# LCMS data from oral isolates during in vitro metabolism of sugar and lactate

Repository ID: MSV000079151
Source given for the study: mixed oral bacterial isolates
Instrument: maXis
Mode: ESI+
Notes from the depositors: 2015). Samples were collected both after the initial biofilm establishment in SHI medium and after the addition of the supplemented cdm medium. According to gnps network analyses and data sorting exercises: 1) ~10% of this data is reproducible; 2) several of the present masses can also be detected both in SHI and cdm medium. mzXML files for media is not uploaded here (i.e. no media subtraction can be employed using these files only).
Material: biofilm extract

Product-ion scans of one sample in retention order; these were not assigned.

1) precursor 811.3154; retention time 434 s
strong (>30%): 425.134
medium (5-30%): 195.092 310.082 384.968 390.132 409.164 410.154 414.929 424.149 424.293 425.506 426.139 427.132 427.180 428.132 478.222 483.857 495.936 529.238 564.029 576.839 583.249 593.850 622.033 641.941 644.025 679.429 698.001 700.021 701.929 706.285 717.026 721.220 730.943 736.355 775.042

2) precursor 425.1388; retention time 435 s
strong (>30%): 425.137
medium (5-30%): 117.932 144.934 180.964 182.079 198.044 201.919 230.887 251.969 253.015 261.104 264.997 267.907 268.970 278.845 291.137 294.922 306.894 309.150 310.166 313.212 316.029 321.980 331.207 335.179 342.053 342.233 363.400 373.139 376.395 380.029 385.886 387.934 399.941 404.243 421.056

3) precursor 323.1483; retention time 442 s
strong (>30%): 323.146
medium (5-30%): 101.950 151.120 161.100 175.143 180.953 197.980 199.037 200.933 207.033 219.946 228.895 228.989 229.079 241.126 243.207 251.129 253.072 255.312 262.930 262.988 270.078 271.086 273.210 274.973 277.099 277.169 279.097 281.172 290.954 295.168 298.886 301.147 303.175 303.282 304.691

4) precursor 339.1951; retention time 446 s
strong (>30%): 94.072 131.047 148.080 149.006 153.020 155.107 158.131 158.158 159.116 186.912 195.084 212.873 216.907 227.122 229.902 231.090 240.227 242.943 246.233 246.989 247.932 250.001 250.914 250.978 265.058 268.262 269.124 314.212 316.999 317.138 321.023 321.209 321.319 328.108 337.102 337.222

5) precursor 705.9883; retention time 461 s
strong (>30%): 644.010
medium (5-30%): 236.975 277.013 297.124 323.975 331.955 371.162 371.215 379.765 395.306 402.948 403.140 420.860 436.797 461.972 463.925 497.865 520.216 543.025 562.551 566.963 579.749 588.459 602.001 617.965 618.827 640.056 645.012 646.006 656.208 658.500 662.504 665.951 672.820 677.889 693.203

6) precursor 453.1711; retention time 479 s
strong (>30%): 161.892 174.998 178.049 198.955 200.105 210.946 239.013 249.152 250.927 252.958 265.123 269.101 292.872 326.986 327.182 327.859 329.017 336.948 341.232 343.243 358.839 370.066 373.266 383.014 387.228 389.982 391.387 391.855 393.168 398.669 407.146 407.210 410.667 413.261 424.240 436.310

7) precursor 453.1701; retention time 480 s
strong (>30%): 453.166
medium (5-30%): 134.999 218.961 229.001 257.888 260.879 273.082 274.907 278.941 281.914 300.909 340.942 341.238 354.180 357.431 362.991 367.029 377.214 378.281 382.687 393.157 397.061 400.045 418.927 436.352
weak (<5%): 183.948 249.240 368.017 377.144 377.933 415.140

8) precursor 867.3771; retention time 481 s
strong (>30%): 453.166 454.170
medium (5-30%): 455.167
weak (<5%): 217.121 306.145 358.869 437.195 453.237 456.163 456.943 569.862 601.171 660.462 661.859 669.227 690.560 819.921 820.981 826.098 837.976

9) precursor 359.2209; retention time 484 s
strong (>30%): 359.220
medium (5-30%): 107.966 112.991 121.032 164.072 169.933 176.021 180.929 184.942 193.090 229.058 230.908 263.819 281.193 285.175 293.894 297.972 303.189 311.089 314.856 316.936 328.949 333.974 334.021 336.846 341.218 357.198 357.237
weak (<5%): 205.901 342.230

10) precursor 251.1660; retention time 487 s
strong (>30%): 251.164
medium (5-30%): 101.952 107.083 133.972 139.034 166.934 168.938 174.951 186.945 189.931 195.098 205.071 208.123 209.901 211.108 211.918 228.953 229.158 234.006 236.975 237.965 249.177 249.259

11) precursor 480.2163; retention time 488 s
strong (>30%): 406.178 480.213
medium (5-30%): 199.037 206.132 208.071 211.102 223.865 257.141 270.870 271.109 273.889 276.136 297.126 304.900 313.854 315.110 330.137 332.134 334.170 336.160 339.173 342.926 343.132 378.149 387.119 390.149 405.168 409.430 415.042 430.869 432.171 433.148 438.191 438.454 448.171 465.193

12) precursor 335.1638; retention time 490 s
strong (>30%): 335.163
medium (5-30%): 110.105 121.102 123.079 163.110 171.115 176.954 184.986 195.173 199.141 209.143 211.151 213.000 220.962 221.152 229.188 236.877 237.840 249.149 254.080 255.131 257.190 259.893 263.095 268.122 285.941 289.970 295.186 297.174 299.196 303.307 316.086 317.145 317.815 319.097 321.198

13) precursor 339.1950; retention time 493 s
strong (>30%): 339.193
medium (5-30%): 123.119 125.092 131.086 143.021 149.095 159.084 177.126 184.949 189.128 191.151 204.185 215.144 231.184 233.154 233.188 235.073 243.940 259.204 259.947 261.191 263.092 268.944 270.968 277.961 280.039 285.215 293.141 298.147 303.303 319.225 320.229 322.319 334.101 337.175 337.226

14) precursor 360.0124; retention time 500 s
strong (>30%): 114.918 124.020 153.025 155.077 156.949 174.133 184.004 191.972 200.956 213.995 222.943 251.019 252.993 255.233 256.966 270.134 276.954 276.990 279.976 283.912 285.181 295.196 301.224 302.219 308.962 313.040 315.962 320.029 320.895 321.148 328.058 340.986 343.910 348.004 358.209 358.251

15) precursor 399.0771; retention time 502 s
strong (>30%): 149.057 160.990 371.074 399.074
medium (5-30%): 126.944 126.960 150.063 161.991 162.993 179.000 184.002 197.012 198.011 206.035 249.043 256.959 277.209 281.026 285.074 301.213 303.009 307.986 311.064 321.923 328.927 334.095 338.097 356.998 359.998 361.355 366.994 373.978 377.010 377.999 387.009 387.127

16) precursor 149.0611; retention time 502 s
strong (>30%): 105.032 134.096 135.103 149.059
medium (5-30%): 106.004 106.036 120.080 136.108
weak (<5%): 92.054 98.871 105.957 107.087 115.058 118.060 121.092 122.039 124.017 125.019 131.999 132.081 134.028 147.048

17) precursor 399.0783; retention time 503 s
strong (>30%): 149.058 178.997 399.075
medium (5-30%): 105.033 115.961 121.098 150.058 168.003 197.009 206.976 228.971 247.208 263.938 269.029 277.133 288.028 301.929 305.212 309.980 312.991 323.145 329.953 334.109 341.221 347.982 352.668 354.678 358.210 362.430 363.920 376.993 378.009 379.001 380.215 384.094 387.009

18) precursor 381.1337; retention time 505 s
strong (>30%): 381.129
medium (5-30%): 149.060 183.921 227.957 231.877 241.942 276.920 277.875 278.921 281.954 309.028 313.205 334.083 338.104 340.189 343.132 349.008 361.025 369.018
weak (<5%): 113.094 173.134 174.893 176.896 247.929 262.885 266.154 272.096 286.938 289.941 296.000 316.925 323.209 339.008 359.022 361.143 362.187

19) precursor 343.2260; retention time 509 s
strong (>30%): 343.222
medium (5-30%): 105.029 138.919 154.931 158.923 172.943 179.988 183.948 188.909 199.922 206.035 215.947 216.981 219.931 221.957 242.881 248.098 249.002 261.094 272.882 283.165 283.989 296.935 299.851 300.172 301.030 301.718 302.815 304.156 320.115 322.791 323.123 326.297 340.171 341.137 341.208

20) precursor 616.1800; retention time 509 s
strong (>30%): 557.164 616.173
medium (5-30%): 95.083 135.002 161.019 171.095 229.082 234.869 240.999 303.133 312.128 337.101 341.210 378.931 384.340 392.143 412.157 435.230 439.213 442.874 445.164 455.995 474.153 475.007 478.527 485.150 498.147 539.983 541.010 558.166 563.372 582.243 593.855 597.824 613.288 614.178

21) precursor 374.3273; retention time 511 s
strong (>30%): 255.229 374.329
medium (5-30%): 132.997 181.049 185.132 190.019 190.983 216.998 224.941 225.091 226.931 227.048 242.286 243.086 246.155 256.233 257.234 260.073 263.189 271.929 278.951 281.921 289.943 291.181 294.902 297.189 309.206 311.689 315.198 318.994 320.934 331.183 348.019 351.186 371.166 371.979

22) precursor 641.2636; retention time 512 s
strong (>30%): 343.142 458.167 476.181 477.183 494.188 641.260
medium (5-30%): 135.004 178.047 271.099 279.107 297.088 304.115 307.132 315.114 319.108 327.823 329.114 330.112 333.152 380.914 387.977 398.176 399.152 412.148 414.147 416.169 434.178 450.195 461.169 468.838 487.880 541.214 550.938 575.134 589.527 610.341

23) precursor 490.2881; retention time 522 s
strong (>30%): 490.282
medium (5-30%): 186.937 236.164 260.988 270.323 281.907 297.114 304.236 305.205 309.210 309.966 321.137 325.273 326.133 341.170 342.171 345.847 357.141 382.403 387.985 400.316 414.102 418.150 429.420 429.911 430.952 434.852 435.745 439.471 446.230 448.255 449.419 458.237 458.723 460.244 488.179

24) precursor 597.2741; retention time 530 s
strong (>30%): 597.270
medium (5-30%): 238.110 287.140 297.127 311.138 349.015 402.184 415.176 418.207 477.213 492.208 495.199 507.214 508.210 509.215 510.225 520.067 522.231 523.235 547.231 566.252 567.221 568.222 579.269 581.236 582.240 583.251 584.245
weak (<5%): 132.079 267.130 451.204 471.004 505.235 524.187 537.247 565.251

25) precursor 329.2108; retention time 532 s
strong (>30%): 233.092 289.152 290.155 329.211
medium (5-30%): 110.973 151.150 161.060 187.106 199.071 206.965 214.939 218.864 228.899 232.957 247.944 249.127 262.927 263.922 267.979 279.081 281.026 283.896 285.894 286.293 289.002 289.994 294.205 295.155 300.937 307.166 307.850 310.341 326.182 327.201 327.236

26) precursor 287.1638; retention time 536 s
strong (>30%): 287.160
medium (5-30%): 109.101 121.118 129.897 130.080 133.064 135.002 159.118 169.101 170.070 171.078 173.129 176.944 179.001 179.060 201.126 209.132 226.982 229.224 230.204 231.096 231.983 233.093 233.149 240.098 244.142 245.999 247.043 263.134 266.125 266.151 267.973 269.225 269.300 285.226 285.279

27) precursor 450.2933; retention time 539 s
strong (>30%): 406.223
medium (5-30%): 171.014 180.135 196.206 203.137 243.139 245.173 252.902 257.112 301.177 302.168 306.974 307.219 334.888 337.007 344.394 351.182 384.184 386.684 387.135 392.147 392.214 397.200 404.056 405.197 406.141 407.230 420.243 423.158 428.814 430.320 432.155 434.297 435.326 441.050 448.449

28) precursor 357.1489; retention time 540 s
strong (>30%): 357.146
medium (5-30%): 163.082 200.934 212.911 216.969 219.093 224.083 227.141 227.939 239.134 249.027 249.954 265.078 283.289 285.107 288.921 293.182 295.309 298.164 301.144 311.204 313.188 313.219 315.206 317.840 323.174 327.143 332.209 333.189 334.261 337.014 338.269 345.004 355.162 355.194 355.274

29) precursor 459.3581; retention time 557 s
strong (>30%): 459.354
medium (5-30%): 233.903 437.147 457.279
weak (<5%): 166.002 190.068 224.953 277.013 287.954 288.924 290.218 296.963 298.284 305.922 315.128 321.238 321.897 342.966 347.908 374.043 374.994 377.979 387.201 392.309 414.054 416.186 417.954 419.253 421.273 422.974 438.161 451.988 455.151 456.254 456.769 457.170

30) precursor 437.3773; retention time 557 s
strong (>30%): 402.338 420.343 437.374
medium (5-30%): 99.083 109.100 121.096 131.087 151.113 160.079 163.071 173.021 192.168 215.184 227.186 247.190 277.205 317.907 330.115 335.193 344.139 350.098 353.951 367.006 375.156 385.311 391.187 394.148 394.290 395.033 397.268 403.326 416.189 420.179 421.347 426.185 435.213

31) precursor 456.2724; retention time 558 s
strong (>30%): 456.270
medium (5-30%): 97.065 133.984 137.058 161.098 164.929 186.105 215.021 233.191 236.164 266.161 267.924 274.188 327.236 338.873 343.228 347.018 358.383 367.185 374.906 375.187 386.923 394.464 412.052 413.147 415.817 418.125 421.432 425.282 427.888 429.103 430.122 435.326 436.327 439.146 454.158

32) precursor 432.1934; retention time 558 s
strong (>30%): 432.192
medium (5-30%): 111.078 131.004 155.102 164.074 171.100 186.089 188.918 198.083 199.093 199.146 213.916 226.952 246.086 251.079 253.139 258.109 284.134 304.202 316.134 317.148 326.143 327.132 328.132 329.145 330.131 342.137 357.142 358.160 365.140 369.147 399.146 404.198 409.228 414.175 415.167

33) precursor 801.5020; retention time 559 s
strong (>30%): 801.495
medium (5-30%): 148.061 184.074 299.158 331.197 456.237 472.828 563.859 668.095 701.286 721.889 728.083 736.831 797.551
weak (<5%): 235.195 280.919 295.093 301.162 318.170 344.040 376.970 386.168 484.799 496.942 508.226 539.831 552.303 590.760 604.563 622.019 656.153 691.821 718.823 738.165 752.935 758.960

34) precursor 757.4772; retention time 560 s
strong (>30%): 757.469
medium (5-30%): 215.082 234.189 313.100 553.323 584.835 644.000 644.995 714.678 731.761
weak (<5%): 162.995 243.123 339.082 343.221 365.132 425.187 435.218 439.985 505.815 506.827 527.194 534.075 549.192 617.288 633.037 643.218 656.734 681.827 682.996 702.119 711.192 717.287 735.400 736.215 745.760 754.508

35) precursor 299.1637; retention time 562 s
strong (>30%): 299.163
medium (5-30%): 145.099 149.055 149.131 153.121 155.973 158.103 159.118 163.013 185.137 192.905 194.154 197.132 199.118 199.146 203.101 212.116 217.955 227.111 227.144 239.241 241.191 254.118 257.263 258.279 259.175 259.201 259.280 264.013 268.116 272.175 275.115 276.265 279.139 282.201 282.282

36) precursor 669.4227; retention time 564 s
strong (>30%): 669.417
medium (5-30%): 270.209 283.142 313.216 341.205 371.164 582.052
weak (<5%): 113.001 276.133 282.282 289.151 289.178 331.165 339.188 344.923 365.131 371.745 386.148 397.859 400.256 421.849 479.228 480.890 498.350 502.923 547.091 554.836 604.896 610.095 610.872 619.852 623.027 630.316 659.256 665.346 667.468

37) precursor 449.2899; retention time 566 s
strong (>30%): 449.287
medium (5-30%): 142.068 197.026 231.971 273.128 277.935 297.148 341.155 403.076 421.257 426.168 426.834 427.340
weak (<5%): 127.036 219.076 229.911 244.123 283.209 296.202 298.267 323.232 330.770 337.158 337.866 342.079 350.027 357.250 368.815 379.125 381.236 386.958 387.142 401.180 406.240 407.237 421.175

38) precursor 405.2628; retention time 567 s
strong (>30%): 405.260
medium (5-30%): 117.956 124.988 164.968 167.004 171.061 184.070 193.998 244.936 265.272 292.936 303.882 311.928 319.976 321.209 323.879 327.899 337.186 337.654 338.016 341.232 342.248 343.221 353.951 359.256 365.205 369.025 369.251 370.920 379.199 383.221 384.250 385.867 391.170 403.248 403.300

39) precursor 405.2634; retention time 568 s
strong (>30%): 405.259
medium (5-30%): 104.109 107.966 121.949 124.997 127.886 132.988 133.066 144.891 155.068 184.073 184.978 219.896 221.187 234.875 254.141 254.883 269.059 284.936 310.903 311.152 313.216 333.269 334.258 339.980 343.877 346.225 362.202 363.875 366.930 367.254 382.174 388.318 389.323 395.275 403.356

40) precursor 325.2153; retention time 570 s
strong (>30%): 325.214
medium (5-30%): 109.092 141.959 145.097 147.060 154.949 175.122 196.942 229.191 230.072 233.988 234.930 237.101 239.137 239.962 241.107 252.936 265.220 266.096 266.148 266.220 267.260 268.837 271.132 277.023 278.094 279.963 283.125 285.273 304.205 305.251 310.917 323.196 323.224
weak (<5%): 298.089
